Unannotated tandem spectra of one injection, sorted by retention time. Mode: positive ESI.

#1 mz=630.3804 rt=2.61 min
small (≤ 5 %): 307.1153; 490.9542; 600.3297
medium (5–25 %): 100.1135; 119.0841; 133.0642; 263.1325; 397.1963; 531.2581
large (> 25 %): 531.2785; 630.3825

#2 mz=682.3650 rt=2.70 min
small (≤ 5 %): 337.0271; 393.0849; 525.1794
medium (5–25 %): 581.2433; 637.3075
large (> 25 %): 682.3630

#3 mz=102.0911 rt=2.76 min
small (≤ 5 %): 53.0031; 57.0719; 72.0819
medium (5–25 %): 58.0681; 60.0835; 74.0986
large (> 25 %): 60.0477; 102.0931

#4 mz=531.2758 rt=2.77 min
small (≤ 5 %): 79.0566; 81.0366; 91.0494; 93.0714; 105.0701; 117.0707; 135.0831; 145.1021; 177.0875; 199.1083; 235.1466; 237.1629; 243.0947; 253.1666; 261.1103; 307.1113; 397.2317; 411.1714; 411.1889
medium (5–25 %): 133.0644; 263.1295; 397.2079
large (> 25 %): 119.0855; 531.2728

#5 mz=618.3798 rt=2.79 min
small (≤ 5 %): 88.0777; 119.0836
medium (5–25 %): 382.1770; 531.2579; 559.1624
large (> 25 %): 88.1134; 618.3779

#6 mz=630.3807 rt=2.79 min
small (≤ 5 %): 83.0877; 133.0631; 397.1923
medium (5–25 %): 100.1128; 119.0848; 263.1236
large (> 25 %): 531.2775; 630.3806

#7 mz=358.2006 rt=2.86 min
medium (5–25 %): 228.0926; 229.0365; 256.9587; 313.1505; 341.1166; 341.2267; 358.1967
large (> 25 %): 341.0929

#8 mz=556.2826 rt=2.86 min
small (≤ 5 %): 107.0473; 121.0610; 131.0822; 144.0543; 145.0700; 223.0645; 253.1225; 267.0023; 281.0564; 357.0750; 371.0842; 372.1069; 373.0948
medium (5–25 %): 159.0790; 175.0164; 231.0763; 483.1889; 483.2135; 556.2839
large (> 25 %): 539.2544

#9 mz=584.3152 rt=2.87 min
small (≤ 5 %): 91.0548; 107.0467; 145.0666; 253.1106; 253.1252; 286.1242; 524.2432
medium (5–25 %): 175.0152; 231.0777; 483.1912
large (> 25 %): 159.0802; 539.2515; 584.3121

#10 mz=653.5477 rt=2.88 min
medium (5–25 %): 636.2943
large (> 25 %): 59.0668; 219.1803; 373.1834; 580.2247; 635.4185; 636.3108; 636.4080; 637.3127

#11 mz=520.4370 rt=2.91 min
small (≤ 5 %): 145.0927
medium (5–25 %): 161.0967; 194.1207; 375.3279; 391.2708; 467.3800; 502.3372
large (> 25 %): 133.0836; 184.0711; 251.2042; 279.2288; 467.3907; 503.4077

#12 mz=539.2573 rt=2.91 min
small (≤ 5 %): 504.4272
medium (5–25 %): 175.0142; 299.1391
large (> 25 %): 159.0824; 483.1967; 539.2519

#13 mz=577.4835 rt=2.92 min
small (≤ 5 %): 129.0607; 134.0606; 134.0667; 187.1118; 235.1467; 236.1535; 243.1006; 277.1010; 307.1162; 308.1097; 391.3504; 397.2046; 405.3814; 411.1774; 419.3906; 435.1400; 559.4850
medium (5–25 %): 119.0852; 120.0892; 133.0638; 263.1267; 264.1321; 398.2119; 412.1861; 531.2744; 559.4600; 577.4839
large (> 25 %): 532.2796

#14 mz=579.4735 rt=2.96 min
small (≤ 5 %): 59.0722; 119.0855; 512.2038; 543.4689; 543.4876
medium (5–25 %): 59.0620; 534.2781; 534.3045; 561.4819
large (> 25 %): 579.4743

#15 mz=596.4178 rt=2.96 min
small (≤ 5 %): 202.0681
medium (5–25 %): 59.0630; 161.0601; 536.1760; 536.3443; 543.3521; 543.3719; 561.4717; 561.4958; 579.4473; 579.5135
large (> 25 %): 137.0605; 403.3580; 579.4968; 596.4240

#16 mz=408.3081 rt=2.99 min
small (≤ 5 %): 164.1007; 165.1147
medium (5–25 %): 81.0194; 149.0172; 149.0261; 220.1745; 222.1804; 248.1615; 266.1597
large (> 25 %): 221.1731; 250.1770; 266.1763; 406.2822; 408.3116

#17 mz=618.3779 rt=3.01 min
medium (5–25 %): 119.0859; 531.2748
large (> 25 %): 88.0745; 88.1142; 573.2971

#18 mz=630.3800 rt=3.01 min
small (≤ 5 %): 83.0886; 133.0689
medium (5–25 %): 100.1106; 119.0882; 263.1321; 411.1843; 518.9847
large (> 25 %): 531.2751; 630.3813

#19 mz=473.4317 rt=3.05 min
medium (5–25 %): 88.1098; 88.1207
large (> 25 %): 59.0630; 88.1156; 413.2734

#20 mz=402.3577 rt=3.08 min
small (≤ 5 %): 59.0597; 111.1203; 174.9701
medium (5–25 %): 81.0722; 156.1353; 174.1482; 269.2434; 367.2697; 384.3348; 385.2028
large (> 25 %): 402.3593

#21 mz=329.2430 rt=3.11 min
small (≤ 5 %): 176.9878; 251.0044
medium (5–25 %): 98.9843; 174.9886; 252.9970
large (> 25 %): 329.2433

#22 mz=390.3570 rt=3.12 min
small (≤ 5 %): 84.0868
large (> 25 %): 330.2439; 390.3535

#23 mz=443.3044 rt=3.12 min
small (≤ 5 %): 341.2300; 383.2934
medium (5–25 %): 443.3050
large (> 25 %): 309.2120; 323.2246; 383.2472

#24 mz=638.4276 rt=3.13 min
small (≤ 5 %): 163.0122; 337.0225; 582.2747
medium (5–25 %): 526.1709; 526.1823
large (> 25 %): 59.0634; 582.2367; 621.2939; 638.4335

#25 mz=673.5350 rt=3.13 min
small (≤ 5 %): 315.2339; 328.2002; 613.4171; 613.5115
medium (5–25 %): 367.2831; 389.2702
large (> 25 %): 329.2420; 673.5344

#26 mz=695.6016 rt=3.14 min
small (≤ 5 %): 350.3058; 635.4494; 635.4789
medium (5–25 %): 580.5396; 695.5991
large (> 25 %): 351.3083

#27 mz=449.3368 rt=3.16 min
small (≤ 5 %): 104.9904; 315.2280
medium (5–25 %): 59.0639; 330.2129; 389.2563; 389.2730
large (> 25 %): 367.2800; 449.3407

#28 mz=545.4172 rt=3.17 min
small (≤ 5 %): 119.0880; 228.9972; 295.2329; 425.2218; 485.1235
medium (5–25 %): 321.2416
large (> 25 %): 545.4142

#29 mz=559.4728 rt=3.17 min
small (≤ 5 %): 104.1083
large (> 25 %): 559.4696

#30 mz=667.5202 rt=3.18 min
small (≤ 5 %): 327.2253; 367.2860; 383.2220; 607.4678; 649.5018; 650.3347
medium (5–25 %): 309.2094; 383.2480; 607.4977
large (> 25 %): 323.2253; 667.5146

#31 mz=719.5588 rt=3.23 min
small (≤ 5 %): 140.0677; 309.1027; 329.2443; 367.2986; 374.1726; 375.2259; 375.3262; 413.2945; 599.4783; 602.3690; 637.4222; 656.4201; 657.4366; 659.3636; 659.4575; 660.2943; 661.2880; 675.5049; 677.3015; 702.3936; 717.2646
medium (5–25 %): 184.0741; 413.2691; 675.4800
large (> 25 %): 659.2888; 719.5607

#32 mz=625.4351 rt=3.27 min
small (≤ 5 %): 141.0199; 166.0929; 219.1720; 521.2040; 563.2322; 563.2594; 565.3477; 623.4196
medium (5–25 %): 165.0910; 431.3918; 608.4207
large (> 25 %): 432.3909; 625.4343

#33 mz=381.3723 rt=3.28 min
medium (5–25 %): 85.0452
large (> 25 %): 109.1054; 149.0224; 172.9434; 260.9560; 298.1745; 363.3058; 364.3140; 381.3757

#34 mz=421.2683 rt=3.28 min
medium (5–25 %): 84.0789; 198.9535
large (> 25 %): 146.9817; 169.0276; 257.0046; 338.9724

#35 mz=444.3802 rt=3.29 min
medium (5–25 %): 123.1166; 199.0769; 399.2567
large (> 25 %): 59.0633; 323.2381; 324.2281; 391.3539; 444.3833

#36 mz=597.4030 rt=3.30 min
small (≤ 5 %): 203.1454; 281.2462; 301.2193; 317.2798; 319.2186; 524.3132; 562.4972; 579.4924; 580.3867; 580.4942; 580.5151
large (> 25 %): 219.1741; 597.3969

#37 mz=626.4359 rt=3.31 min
small (≤ 5 %): 166.0999; 431.3880
medium (5–25 %): 167.0946; 432.3758; 566.2314; 609.4019; 609.4272
large (> 25 %): 165.0892; 166.0946; 432.3902; 433.3934; 626.4306

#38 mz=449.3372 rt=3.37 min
small (≤ 5 %): 166.9936; 238.9505; 260.9716
large (> 25 %): 59.0635; 449.3407

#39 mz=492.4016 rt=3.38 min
small (≤ 5 %): 60.0882; 87.0452; 100.1136; 251.0305; 314.2845; 340.9924; 383.0155; 457.3289; 474.2684; 475.1709; 475.1986; 475.3386
medium (5–25 %): 101.1089; 251.0504; 307.1039; 369.0109; 369.0332; 397.0778; 399.0755; 432.2310; 432.2474; 457.1701; 457.3507
large (> 25 %): 102.1290; 363.1725; 411.1031; 419.2344; 475.2972

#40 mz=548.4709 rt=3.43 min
small (≤ 5 %): 67.0556; 135.1092; 235.1386; 235.1527; 279.2275; 297.2710; 397.1965; 411.1978
medium (5–25 %): 119.0845; 133.0645; 251.1986; 263.1277; 548.4689
large (> 25 %): 531.2752; 531.4447

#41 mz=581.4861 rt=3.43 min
medium (5–25 %): 59.0704
large (> 25 %): 59.0617; 545.4834; 545.4999

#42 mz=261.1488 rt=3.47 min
small (≤ 5 %): 220.1043
medium (5–25 %): 56.9716; 99.0306; 140.9627; 141.0071; 141.0391; 158.9950; 159.9986; 175.9200; 201.0235
large (> 25 %): 98.9766; 99.9788; 140.0033; 159.0335

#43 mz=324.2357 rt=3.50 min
medium (5–25 %): 88.1150; 223.0959
large (> 25 %): 69.0789; 109.1033; 112.0776; 146.0627; 279.0920

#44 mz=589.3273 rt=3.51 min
small (≤ 5 %): 527.0645
large (> 25 %): 59.0625; 589.3235

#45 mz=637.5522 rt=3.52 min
medium (5–25 %): 337.0249; 393.0737; 525.1803; 619.4105
large (> 25 %): 581.2431

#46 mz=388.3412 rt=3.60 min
small (≤ 5 %): 88.1083; 89.0581; 89.0688; 216.1312; 371.1887
medium (5–25 %): 101.0615; 111.0430; 111.0497; 133.0830; 147.0691; 174.1320; 177.1143; 241.1777; 353.1497; 371.2426; 388.3362
large (> 25 %): 129.0545; 259.1894; 328.0858; 371.2226; 371.3138

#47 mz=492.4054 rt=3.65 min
small (≤ 5 %): 60.0827; 88.1155; 101.0777; 101.1131; 177.1633; 340.9829; 369.0126; 383.0440; 391.2277; 439.2520; 457.3500; 474.2861; 475.2086; 475.2636
medium (5–25 %): 100.1133; 149.0172; 383.0254; 397.0847; 399.0439; 411.1032; 475.1841; 492.4093
large (> 25 %): 102.1295; 251.0487; 307.1082; 363.1744; 419.2348; 475.2973

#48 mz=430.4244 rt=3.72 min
small (≤ 5 %): 88.1126
medium (5–25 %): 115.0704
large (> 25 %): 359.3706; 395.3965

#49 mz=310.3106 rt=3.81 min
small (≤ 5 %): 73.0282; 88.1152; 126.0878; 149.0257; 155.0825; 181.0426; 191.1049; 209.1286; 219.1010; 225.1887; 226.1152; 227.1744; 250.1694; 251.1302; 252.1657; 257.1534; 275.1183; 293.2207
medium (5–25 %): 101.0609; 167.0862; 209.1113; 237.1200; 250.1491; 265.1784; 268.1631; 293.2040
large (> 25 %): 293.1760; 310.3109

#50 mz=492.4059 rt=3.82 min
small (≤ 5 %): 60.0852; 100.1113; 101.1115; 149.0206; 325.2099; 355.0297; 369.0169; 397.0821; 419.2628; 432.2527; 475.1927
medium (5–25 %): 399.0533; 411.0968
large (> 25 %): 102.1285; 251.0423; 307.1065; 363.1739; 419.2406; 475.2953; 492.4087

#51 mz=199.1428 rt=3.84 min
small (≤ 5 %): 54.9913; 57.9432; 75.9483; 84.0787; 85.9373; 100.0757; 114.0304; 115.0469; 130.9684; 138.9668; 139.0691; 140.0036; 158.0043
medium (5–25 %): 57.9357; 98.9773; 113.9846; 157.0915; 158.0164; 175.9774; 180.9911; 181.9893
large (> 25 %): 98.9612; 116.9488; 157.9758; 199.1449

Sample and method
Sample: run type: pooled QC; method: positive ion mode
Study: Metabolomics Workbench ST000675 - GNPS - Effects of rosiglitazone treatment on lipid composition
